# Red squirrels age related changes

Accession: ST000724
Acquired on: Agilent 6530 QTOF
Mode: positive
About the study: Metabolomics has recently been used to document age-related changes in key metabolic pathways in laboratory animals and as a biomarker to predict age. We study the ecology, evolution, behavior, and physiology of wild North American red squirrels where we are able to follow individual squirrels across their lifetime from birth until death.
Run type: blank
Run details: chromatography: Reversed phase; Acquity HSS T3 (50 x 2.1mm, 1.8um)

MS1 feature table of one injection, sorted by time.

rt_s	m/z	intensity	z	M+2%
1401	908.763	3.6e3	-	-
1402	846.562	1.6e4	1	-
1402	343.260	1.4e4	1	-
1402	180.116	1.2e4	2	-
1402	527.408	7.2e3	1	-
1402	459.346	6.7e3	1	-
1402	794.533	6.3e3	1	-
1402	603.501	5.8e3	-	-
1402	419.764	8.3e3	2	-
1402	606.452	3.3e3	-	-
1403	782.567	1.4e4	-	-
1403	427.759	3.3e3	-	-
1403	650.470	3.1e3	-	-
1403	431.764	4.8e3	2	-
1403	642.427	4.3e3	2	-
1403	293.244	4.3e3	-	-
1403	620.911	3.9e3	-	-
1404	290.237	1.1e4	2	-
1404	271.263	1.0e4	1	-
1404	356.242	8.0e3	2	-
1404	196.135	7.0e3	-	-
1404	310.750	5.2e3	2	-
1404	579.484	4.7e3	-	-
1404	524.376	3.8e3	-	-
1404	496.341	3.7e3	-	-
1404	155.111	1.1e4	2	-
1404	695.509	8.4e3	1	18
1404	758.568	5.8e3	1	-
1404	576.461	5.1e3	-	-
1404	598.902	4.4e3	-	-
1404	602.510	3.3e3	-	-
1405	441.299	1.4e4	1	-
1405	576.387	6.5e3	2	-
1405	554.375	6.1e3	2	-
1405	551.461	3.6e3	-	-
1405	772.549	1.5e4	1	-
1405	719.566	1.4e4	1	22
1405	532.363	5.6e3	2	-
1405	788.577	4.8e3	1	-
1406	806.568	8.1e3	1	-
